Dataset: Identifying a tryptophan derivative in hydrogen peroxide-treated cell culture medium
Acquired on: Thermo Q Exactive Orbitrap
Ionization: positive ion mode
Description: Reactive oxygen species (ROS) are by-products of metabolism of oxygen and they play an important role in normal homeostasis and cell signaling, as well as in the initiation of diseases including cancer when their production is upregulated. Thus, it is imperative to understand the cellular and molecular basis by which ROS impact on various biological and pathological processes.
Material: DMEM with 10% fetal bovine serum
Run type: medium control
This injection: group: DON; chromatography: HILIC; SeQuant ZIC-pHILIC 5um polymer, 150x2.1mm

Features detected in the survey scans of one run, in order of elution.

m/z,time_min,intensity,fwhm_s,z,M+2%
538.3746,24.92,5.6e4,12,-,-
414.8487,24.92,4.1e4,9,-,-
88.3564,24.92,4.0e4,12,-,-
378.8782,24.95,6.1e4,21,-,-
270.8839,24.95,5.3e4,15,-,-
310.8761,24.95,4.7e4,22,-,-
308.8847,24.97,9.8e4,21,-,-
166.9745,24.97,9.1e4,30,-,-
286.9271,24.97,5.1e4,22,-,-
334.8640,24.97,4.2e4,7,-,-
128.8732,24.99,4.2e5,16,-,-
175.1184,24.99,1.1e5,27,-,-
139.0500,24.99,5.4e4,16,-,-
258.9357,24.99,5.2e4,15,-,-
398.8713,24.99,4.4e4,10,-,-
292.9072,25.01,1.6e5,18,1,-
256.0581,25.01,1.4e5,18,-,-
582.2717,25.01,1.4e5,32,-,-
484.8942,25.01,1.2e5,18,-,-
226.9357,25.01,1.1e5,21,-,-
312.9065,25.01,6.4e4,22,-,-
235.0795,25.01,6.2e4,30,-,-
296.0506,25.01,5.9e4,26,-,-
268.8923,25.03,2.1e5,22,-,-
358.8788,25.03,7.3e4,16,-,-
186.9115,25.03,4.8e4,16,-,-
250.9323,25.03,4.2e4,25,-,-
188.9410,25.05,4.1e4,12,-,-
206.9425,25.07,7.5e4,15,-,-
252.9149,25.07,6.8e4,15,-,-
202.9209,25.09,3.2e5,20,-,-
180.9634,25.09,1.2e5,18,-,-
112.9800,25.09,8.7e4,18,-,-
203.9550,25.09,8.0e4,22,-,-
164.9295,25.09,6.6e4,15,-,-
204.9124,25.09,5.5e4,23,-,-
128.9276,25.11,3.0e5,5,-,-
186.9435,25.11,2.2e5,20,-,-
140.9712,25.11,2.1e5,22,-,-
162.9286,25.11,1.8e5,22,-,-
164.9202,25.11,9.7e4,19,-,-
136.9495,25.13,7.8e4,22,-,-
120.9724,25.15,1.5e5,19,-,-
185.1266,25.15,5.1e4,19,-,-
142.9478,25.15,4.1e4,17,-,-
142.9384,25.17,4.4e4,18,-,-
128.9802,25.19,2.8e5,5,-,-
128.9273,25.19,2.1e5,8,-,-
137.9836,25.22,1.5e5,21,-,-
122.0064,25.22,1.5e5,19,-,-
96.9577,25.22,1.1e5,19,-,-
139.0499,25.22,4.7e4,6,-,-
84.9118,25.22,4.4e4,14,-,-
290.8832,25.26,1.2e5,10,-,-
396.8733,25.26,5.7e4,9,-,-
250.8910,25.29,3.5e5,10,-,-
312.8910,25.29,8.5e4,10,-,-
334.8729,25.29,7.8e4,10,-,-
356.8548,25.29,5.8e4,10,-,-
306.8571,25.32,8.8e4,8,-,-
124.0412,25.32,6.0e4,22,-,-
350.8468,25.32,5.9e4,8,-,-
218.8949,25.32,4.9e4,11,-,-
139.0500,25.32,4.4e4,29,-,-
372.8289,25.32,4.3e4,8,-,-
266.8647,25.34,2.8e5,9,-,-
122.9456,25.34,8.4e4,35,-,-
328.8649,25.34,8.1e4,9,-,-
412.8471,25.34,4.5e4,8,-,-
202.9173,25.34,4.3e4,11,-,-
322.8310,25.37,6.7e4,11,-,-
178.9025,25.37,5.6e4,68,-,-
366.8207,25.37,5.4e4,9,-,-
144.9587,25.37,4.3e4,17,-,-
244.8828,25.37,4.0e4,18,-,-
428.8212,25.37,4.0e4,11,-,-
282.8386,25.39,2.5e5,23,-,-
344.8389,25.39,8.7e4,20,-,-
202.8913,25.39,5.2e4,15,-,-
78.9689,25.39,4.0e4,9,-,-
80.9543,25.42,1.9e5,31,-,-
94.9128,25.42,8.1e4,6,-,-
160.9378,25.42,8.0e4,9,-,-
160.8631,25.42,5.7e4,6,-,-
284.8366,25.42,5.4e4,21,-,-
94.9468,25.45,1.3e5,7,-,-
176.9171,25.45,8.0e4,7,-,-
338.8049,25.45,4.8e4,41,-,-
382.7947,25.45,4.4e4,41,-,-
94.9135,25.49,1.9e5,11,-,-
176.9184,25.49,1.2e5,14,-,-
160.9387,25.49,7.4e4,13,-,-
160.8644,25.49,7.2e4,20,-,-
444.7951,25.49,4.3e4,43,-,-
218.8652,25.52,1.4e5,23,-,-
260.8568,25.54,2.8e5,23,-,-
360.8127,25.54,2.1e5,22,-,-
152.9198,25.54,7.9e4,31,-,-
398.7687,25.54,7.5e4,27,-,-
98.9262,25.54,6.1e4,22,-,-
262.8548,25.54,5.5e4,23,-,-
362.8107,25.54,5.4e4,24,-,-
422.8131,25.54,5.1e4,23,-,-
314.7864,25.56,4.4e5,19,-,-
376.7867,25.56,3.0e5,19,1,35
338.8309,25.56,2.7e5,20,-,-
243.9799,25.56,2.7e5,34,1,11
234.8390,25.56,1.3e5,19,-,-
438.7871,25.56,1.2e5,19,-,-
460.7690,25.56,1.1e5,21,-,-
476.7430,25.56,1.1e5,20,-,-
322.8570,25.56,9.7e4,25,-,-
160.9374,25.56,8.0e4,10,-,-
354.7787,25.56,7.8e4,27,-,-
622.7259,25.56,7.4e4,25,-,-
238.8748,25.56,6.8e4,21,-,-
414.7425,25.56,6.0e4,20,-,-
522.7696,25.56,5.5e4,23,-,-
660.6819,25.56,4.5e4,26,-,-
462.7669,25.56,3.9e4,23,-,-
180.8711,25.58,1.8e5,19,-,-
316.7846,25.58,1.3e5,17,-,-
79.9903,25.58,1.1e5,30,-,-
250.8424,25.58,9.9e4,27,-,-
638.6996,25.58,6.5e4,23,-,-
140.9173,25.58,5.5e4,26,-,-
212.8415,25.58,3.9e4,27,-,-
370.7528,25.61,5.8e4,20,-,-
478.7410,25.61,4.9e4,20,-,-
194.8764,25.63,2.0e5,29,-,-
94.9467,25.63,2.0e5,17,-,-
176.9170,25.63,1.6e5,17,-,-
177.8782,25.63,1.2e5,17,-,-
198.9222,25.63,1.1e5,36,-,-
172.9191,25.63,8.6e4,29,-,-
234.8651,25.63,8.1e4,29,-,-
252.0483,25.63,7.9e4,34,-,-
288.0058,25.63,7.3e4,39,-,-
340.8290,25.63,7.1e4,20,-,-
538.7434,25.63,5.3e4,20,-,-
94.8795,25.63,4.3e4,12,-,-
94.9130,25.65,1.9e5,14,-,-
176.8321,25.65,1.5e5,9,-,-
112.9315,25.67,6.7e4,38,-,-
254.8641,25.67,4.1e4,27,-,-
176.8333,25.69,1.0e5,9,-,-
137.9801,25.74,7.5e4,41,-,-
153.9575,25.74,7.2e4,43,-,-
212.0398,25.82,3.9e4,11,-,-
139.0500,25.96,4.4e4,15,-,-
212.0380,25.98,4.4e4,31,-,-
218.8913,26.01,4.4e4,53,-,-
234.8688,26.03,6.4e4,31,-,-
266.8648,26.12,9.4e4,18,-,-
218.8950,26.15,7.4e4,26,-,-
250.8910,26.15,5.8e4,26,-,-
184.9196,26.17,1.0e5,25,-,-
362.1798,26.17,5.4e4,90,1,-
209.0682,26.17,4.5e4,71,-,-
202.9176,26.21,6.0e4,24,-,-
292.0741,26.31,4.7e4,64,-,-
234.9171,26.40,6.3e4,78,-,-
168.9458,26.45,9.2e4,79,-,-
212.1512,26.45,5.2e4,20,-,-
212.1498,26.54,4.9e4,8,-,-
212.1514,26.63,5.4e4,22,-,-
124.0412,26.66,8.8e4,32,-,-
212.0391,26.70,5.4e4,36,-,-
124.0413,26.79,1.0e5,18,-,-
212.0378,26.91,5.5e4,15,-,-
124.0413,27.12,9.8e4,12,-,-
124.0414,27.19,1.0e5,6,-,-
158.1649,27.19,9.0e4,143,-,-
212.1494,27.81,5.9e4,47,-,-
343.1436,27.88,5.1e4,44,-,-
212.0376,28.16,5.8e4,6,-,-
124.0412,28.20,1.2e5,33,-,-
124.0412,28.41,1.1e5,21,-,-
124.0414,28.66,1.0e5,7,-,-
212.0375,28.73,6.0e4,15,-,-
212.0372,28.92,6.2e4,17,-,-
124.0412,28.94,1.1e5,8,-,-
212.1507,28.94,7.1e4,15,-,-
212.0392,28.99,6.6e4,6,-,-
124.0412,29.17,1.1e5,11,-,-
124.0412,29.29,1.2e5,35,-,-
212.1513,29.59,7.1e4,37,-,-
